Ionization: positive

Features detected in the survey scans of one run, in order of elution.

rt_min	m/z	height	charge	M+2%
12.59	158.968	2.8e1	-	-
12.59	468.401	2.4e1	-	-
12.59	144.985	1.3e1	-	-
12.59	126.969	6.1e0	-	-
12.60	143.967	4.1e1	-	-
12.61	113.968	4.1e1	-	-
12.61	112.966	1.4e1	-	-
12.62	117.967	1.0e1	-	-
12.62	149.952	9.1e0	-	-
12.62	158.007	7.1e0	-	-
12.63	512.414	2.2e1	-	-
12.63	301.152	1.2e1	-	-
12.63	108.963	1.0e1	-	-
12.63	169.991	7.1e0	-	-
12.64	100.015	1.5e1	-	-
12.65	429.327	2.4e1	-	-
12.65	113.021	2.4e1	-	-
12.65	335.263	1.1e1	-	-
12.66	151.977	8.1e0	-	-
12.68	468.394	2.7e1	-	-
12.68	145.958	1.5e1	-	-
12.68	102.095	1.4e1	-	-
12.68	149.999	9.6e0	-	-
12.68	510.295	8.1e0	-	-
12.68	124.960	7.1e0	-	-
12.68	167.985	6.1e0	-	-
12.69	241.890	2.3e1	-	-
12.69	556.448	9.1e0	-	-
12.70	158.968	2.9e1	-	-
12.71	111.523	4.4e1	-	-
12.73	110.021	3.9e1	-	-
12.74	223.996	2.3e1	-	-
12.74	142.997	1.5e1	-	-
12.74	335.257	1.1e1	-	-
12.74	165.990	2.7e1	-	-
12.74	407.350	1.7e1	-	-
12.74	117.962	8.1e0	-	-
12.75	154.970	2.6e1	-	-
12.75	385.301	2.5e1	-	-
12.75	101.074	1.1e1	-	-
12.76	196.000	1.0e1	-	-
12.77	156.997	1.3e1	-	-
12.78	102.130	1.0e1	-	-
12.78	102.098	8.1e0	-	-
12.79	113.019	2.3e1	-	-
12.79	112.965	1.0e1	-	-
12.80	429.328	4.5e1	-	-
12.80	165.986	1.8e1	-	-
12.81	101.013	7.1e0	-	-
12.82	509.294	1.9e1	-	-
12.82	313.905	1.4e1	-	-
12.82	101.510	8.1e0	-	-
12.83	114.017	1.1e1	-	-
12.83	111.980	8.9e0	-	-
12.83	149.955	8.1e0	-	-
12.84	110.527	6.5e0	-	-
12.85	223.994	2.8e1	-	-
12.85	363.314	2.2e1	-	-
12.85	241.887	2.0e1	-	-
12.85	338.282	1.6e1	-	-
12.86	115.969	3.2e1	-	-
12.86	183.962	1.1e1	-	-
12.86	496.402	7.3e0	-	-
12.88	429.333	3.1e1	-	-
12.88	142.997	1.0e1	-	-
12.90	241.895	3.0e1	-	-
12.90	117.963	1.4e1	-	-
12.90	570.453	8.1e0	-	-
12.90	639.157	6.1e0	-	-
12.92	101.505	1.2e1	-	-
12.94	394.368	9.1e0	-	-
12.95	429.327	2.6e1	-	-
12.95	112.518	2.6e1	-	-
12.95	179.003	9.1e0	-	-
12.95	101.074	1.5e1	-	-
12.95	201.011	1.1e1	-	-
12.95	286.912	8.1e0	-	-
12.96	158.959	1.2e1	-	-
12.97	100.013	1.6e1	-	-
12.97	295.899	8.1e0	-	-
12.97	282.921	7.1e0	-	-
12.98	256.935	1.4e1	-	-
12.98	125.962	1.1e1	-	-
12.98	138.978	1.0e1	-	-
12.98	124.958	9.1e0	-	-
12.98	112.967	7.1e0	-	-
12.99	337.277	4.8e1	-	-
13.00	243.894	3.1e1	-	-
13.01	143.965	4.7e1	-	-
13.02	140.997	3.8e1	-	-
13.03	112.522	2.6e1	-	-
13.03	158.971	2.3e1	-	-
13.03	144.988	1.2e1	-	-
13.04	126.973	1.0e1	-	-
13.05	614.496	9.1e0	-	-
13.06	100.017	1.6e1	-	-
13.06	101.010	1.0e1	-	-
13.06	711.488	1.0e1	-	-
13.06	223.992	2.7e1	-	-
13.06	149.034	8.1e0	-	-
13.06	465.225	8.1e0	-	-
13.07	156.995	1.6e1	-	-
13.07	125.971	1.6e1	-	-
13.07	100.011	1.3e1	-	-
13.08	117.966	1.7e1	-	-
13.08	146.985	6.8e0	-	-
13.09	160.982	9.1e0	-	-
13.10	110.022	3.4e1	-	-
13.10	313.913	1.9e1	-	-
13.10	187.988	6.1e0	-	-
13.11	143.962	5.0e1	-	-
13.11	128.955	1.8e1	-	-
13.11	101.511	1.3e1	-	-
13.12	153.965	1.3e1	-	-
13.13	141.002	3.4e1	-	-
13.13	112.519	2.9e1	-	-
13.14	195.999	1.1e1	-	-
13.14	167.994	6.1e0	-	-
13.15	102.092	9.1e0	-	-
13.16	112.522	2.6e1	-	-
13.17	158.967	2.2e1	-	-
13.17	241.888	2.3e1	-	-
13.17	146.988	8.1e0	-	-
13.20	110.021	3.5e1	-	-
13.20	144.984	1.0e1	-	-
13.20	124.961	8.1e0	-	-
13.21	165.989	2.6e1	-	-
13.21	271.101	1.3e1	-	-
13.21	385.305	8.7e0	-	-
13.22	337.282	3.0e1	-	-
13.23	161.975	9.1e0	-	-
13.23	685.142	6.1e0	-	-
13.23	531.386	1.4e1	-	-
13.23	125.969	1.3e1	-	-
13.24	113.969	3.0e1	-	-
13.24	243.891	2.5e1	-	-
13.25	505.266	3.4e1	-	-
13.26	466.260	2.4e1	-	-
13.26	130.972	6.1e0	-	-
13.27	186.981	3.4e1	-	-
13.27	145.961	2.4e1	-	-
13.27	142.998	1.2e1	-	-
13.27	484.272	1.0e1	-	-
13.27	300.984	9.1e0	-	-
13.28	539.202	4.9e1	-	-
13.28	154.994	1.6e1	-	-
13.28	117.963	1.4e1	-	-
13.28	101.075	1.4e1	-	-
13.28	639.138	1.3e1	-	-
13.28	291.613	1.2e1	-	-
13.28	101.506	9.1e0	-	-
13.29	113.968	2.6e1	-	-
13.30	114.016	9.1e0	-	-
13.31	128.956	1.1e1	-	-
13.32	241.895	2.5e1	-	-
13.32	112.981	1.0e1	-	-
13.32	570.482	9.1e0	-	-
13.33	144.984	1.6e1	-	-
13.33	531.377	1.3e1	-	-
13.34	270.104	3.2e1	-	-
13.34	113.972	3.0e1	-	-
13.34	578.210	2.2e1	-	-
13.34	101.010	1.0e1	-	-
13.34	144.997	8.1e0	-	-
13.35	154.969	2.3e1	-	-
13.35	158.969	1.7e1	-	-
13.35	526.434	1.4e1	-	-
13.36	466.276	2.9e1	-	-
13.37	186.988	2.8e1	-	-
13.38	183.969	1.1e1	-	-
13.38	101.013	9.1e0	-	-
13.39	241.892	2.1e1	-	-
13.39	101.515	1.3e1	-	-
13.39	304.973	1.1e1	-	-
13.39	100.958	9.1e0	-	-
13.40	539.192	3.6e1	-	-
13.40	537.189	1.7e1	-	-
13.42	271.098	1.0e1	-	-
13.43	115.968	3.1e1	-	-
13.43	505.260	2.6e1	-	-
13.43	448.261	1.4e1	-	-
13.43	313.912	1.2e1	-	-
13.43	146.984	9.0e0	-	-
13.43	435.273	7.1e0	-	-
13.44	114.018	1.0e1	-	-
13.44	102.135	6.9e0	-	-
13.45	137.974	1.6e1	-	-
13.45	536.181	9.1e0	-	-
13.45	313.271	1.3e1	-	-
13.45	124.957	9.4e0	-	-
13.46	113.019	3.4e1	-	-
13.46	145.959	2.8e1	-	-
13.47	128.955	1.1e1	-	-
13.47	201.013	9.1e0	-	-
13.47	473.276	8.1e0	-	-
13.48	101.073	2.1e1	-	-
13.48	101.509	1.4e1	-	-
13.49	483.282	3.3e1	1	-
13.49	541.193	2.1e1	-	-
13.49	144.983	1.3e1	-	-
13.49	101.513	1.2e1	-	-
13.49	124.969	1.1e1	-	-
13.50	153.960	7.6e0	-	-
13.50	110.019	2.4e1	-	-
13.50	125.972	1.6e1	-	-
13.51	223.994	3.8e1	-	-
13.51	113.967	2.9e1	-	-
13.52	448.262	2.0e1	-	-
13.52	140.953	1.4e1	-	-
13.52	270.598	9.1e0	-	-
13.52	102.037	6.1e0	-	-
13.53	537.204	1.6e1	1	-
13.53	117.968	1.2e1	-	-
13.54	312.271	5.0e1	-	-
13.54	483.275	3.7e1	-	-
13.54	185.992	1.3e1	-	-
13.54	102.144	7.1e0	-	-
13.54	149.981	7.1e0	-	-
13.55	337.283	1.7e1	-	-
13.55	128.960	1.2e1	-	-
13.55	580.212	8.1e0	-	-
13.56	154.976	2.8e1	-	-
13.56	137.969	1.5e1	-	-
13.56	156.991	1.1e1	-	-
13.56	539.190	4.3e1	-	-
13.56	112.520	3.3e1	-	-
13.56	142.991	1.6e1	-	-
13.57	108.027	7.1e0	-	-
13.58	186.982	3.6e1	-	-
13.58	165.993	2.3e1	-	-
13.58	537.182	1.1e1	-	-
13.58	183.966	1.0e1	-	-
13.59	140.999	3.9e1	-	-
13.59	290.619	2.4e1	-	-
13.59	270.103	2.2e1	-	-
13.59	291.617	1.0e1	-	-
13.60	138.984	9.1e0	-	-
13.61	484.278	1.2e1	-	-
13.61	182.199	1.0e1	-	-
13.61	290.613	1.8e1	-	-
13.61	302.981	1.6e1	-	-
13.61	102.127	7.1e0	-	-
13.62	137.966	1.2e1	-	-
13.62	337.283	1.1e1	-	-
13.62	169.983	7.8e0	-	-
13.63	138.974	2.1e1	-	-
13.64	141.962	4.1e1	-	-
13.65	483.267	3.3e1	-	-
13.65	142.997	1.7e1	-	-
13.66	578.571	7.9e0	-	-
13.67	117.968	1.0e1	-	-
13.67	101.010	9.1e0	-	-
13.68	101.070	1.8e1	-	-
13.68	114.018	1.1e1	-	-
13.70	156.998	9.3e0	-	-
13.70	102.095	9.1e0	-	-
13.70	102.133	8.1e0	-	-
13.71	140.964	1.6e1	-	-
13.72	109.522	7.9e0	-	-
13.72	186.986	3.3e1	-	-
13.72	524.387	1.4e1	-	-
13.72	149.032	8.1e0	-	-
13.73	128.955	6.1e0	-	-
13.74	110.022	2.7e1	-	-
13.74	124.964	6.6e0	-	-
13.75	153.959	1.5e1	-	-
13.77	156.990	1.3e1	-	-
13.78	138.978	1.4e1	-	-
13.78	512.427	7.1e0	-	-
13.78	165.990	2.1e1	-	-
13.78	101.010	8.1e0	-	-
13.79	223.992	3.7e1	-	-
13.79	113.968	2.2e1	-	-
13.79	142.993	1.7e1	-	-
13.79	291.889	6.6e0	-	-
13.80	149.028	8.1e0	-	-
13.81	243.895	3.8e1	-	-
13.81	155.002	8.4e0	-	-
13.82	245.890	2.7e1	-	-
13.82	137.966	1.3e1	-	-
13.83	385.298	8.1e0	-	-
13.83	394.351	6.1e0	-	-
13.83	746.547	1.2e1	-	-
13.84	144.986	1.7e1	-	-
13.84	158.988	9.4e0	-	-
13.84	112.963	9.1e0	-	-
13.85	112.969	9.9e0	-	-
13.85	155.012	7.1e0	-	-
13.86	145.962	3.1e1	-	-
13.86	113.020	2.9e1	-	-
13.86	552.553	9.2e0	-	-
13.87	154.971	2.2e1	-	-
13.88	145.957	2.7e1	-	-
13.89	110.523	7.1e0	-	-
13.90	156.998	1.7e1	-	-
13.90	146.967	7.1e0	-	-
13.91	223.993	4.6e1	-	-
13.91	140.997	4.6e1	-	-
13.91	117.963	1.3e1	-	-
13.92	137.972	1.2e1	-	-
13.92	751.513	9.1e0	-	-
13.93	140.964	1.9e1	-	-
13.94	186.983	3.4e1	-	-
13.94	101.014	1.5e1	-	-
13.94	242.893	7.1e0	-	-
13.94	100.014	2.3e1	-	-
13.99	113.019	3.0e1	-	-
14.00	141.988	3.6e1	-	-
14.00	101.076	2.0e1	-	-
14.00	224.992	1.3e1	-	-
14.00	256.918	1.1e1	-	-
14.00	112.971	7.4e0	-	-
14.00	108.963	6.1e0	-	-
14.00	663.483	1.1e1	-	-
14.00	149.028	8.1e0	-	-
14.00	153.964	7.1e0	-	-
14.01	531.392	7.1e0	-	-
14.02	703.554	7.1e0	-	-
14.04	141.961	4.2e1	-	-
14.04	541.199	2.2e1	-	-
14.04	466.446	1.0e1	-	-
14.05	145.961	2.8e1	-	-
14.05	270.601	1.9e1	-	-
14.05	101.511	1.7e1	-	-
14.05	468.463	9.1e0	-	-
14.05	505.268	4.2e1	-	-
14.06	537.194	2.0e1	-	-
14.06	100.961	1.1e1	-	-
14.06	302.972	9.1e0	-	-
14.06	576.566	8.1e0	-	-
14.07	113.018	3.6e1	-	-
14.09	746.568	1.4e1	-	-
14.09	751.511	9.1e0	-	-
14.10	158.978	1.1e1	-	-
14.10	540.438	1.1e1	-	-
14.10	243.893	4.8e1	-	-
14.10	443.339	1.3e1	-	-
14.10	703.529	7.1e0	-	-
14.12	101.013	8.8e0	-	-
14.13	113.967	2.3e1	-	-
14.13	578.208	1.6e1	-	-
14.14	113.020	3.7e1	-	-
14.14	579.557	7.1e0	-	-
14.15	271.100	2.9e1	-	-
14.15	140.964	1.6e1	-	-
14.15	335.156	1.4e1	-	-
14.16	156.992	1.6e1	-	-
14.16	560.521	7.1e0	-	-
14.16	399.311	6.4e0	-	-
14.16	102.134	1.3e1	-	-
14.16	225.000	1.0e1	-	-
14.16	484.291	8.1e0	-	-
14.16	478.444	6.1e0	-	-
14.17	241.890	2.6e1	-	-
14.17	531.415	1.8e1	-	-
14.18	186.988	3.3e1	-	-
14.18	115.968	3.2e1	-	-
14.18	313.909	1.2e1	-	-
14.18	179.000	9.8e0	-	-
14.19	542.196	1.4e1	-	-
14.19	158.965	9.1e0	-	-
14.20	578.200	1.7e1	-	-
14.20	711.481	1.3e1	-	-
14.21	138.981	1.5e1	-	-
14.21	507.276	9.1e0	-	-
14.21	702.541	1.2e1	-	-
14.21	619.434	1.1e1	-	-
14.21	566.575	1.0e1	-	-
14.22	110.020	2.7e1	-	-
14.22	291.612	1.3e1	-	-
14.23	483.279	2.9e1	-	-
14.24	144.986	2.0e1	-	-
14.24	614.485	1.9e1	-	-
14.25	531.411	2.9e1	-	-
14.25	113.970	1.8e1	-	-
14.25	384.195	1.5e1	-	-
14.26	449.263	2.9e1	-	-
14.26	552.549	1.1e1	-	-
14.26	156.994	9.1e0	-	-
14.27	165.995	2.3e1	-	-
14.27	101.076	1.9e1	-	-
14.27	599.418	1.4e1	-	-
14.27	244.900	1.1e1	-	-
14.27	112.969	6.1e0	-	-
14.28	102.130	1.5e1	-	-
14.29	102.092	1.1e1	-	-
14.29	619.445	9.1e0	-	-
14.29	504.432	8.1e0	-	-
14.30	223.996	4.8e1	-	-
14.30	595.599	7.1e0	-	-
14.32	284.922	3.0e1	-	-
14.32	614.456	1.1e1	-	-
14.32	101.507	1.0e1	-	-
14.32	338.337	9.1e0	-	-
14.32	311.265	4.9e1	-	-
14.32	541.207	4.4e1	-	-
14.33	186.988	3.3e1	-	-
14.33	506.254	1.2e1	-	-
14.34	101.013	1.1e1	-	-
14.34	272.108	7.1e0	-	-
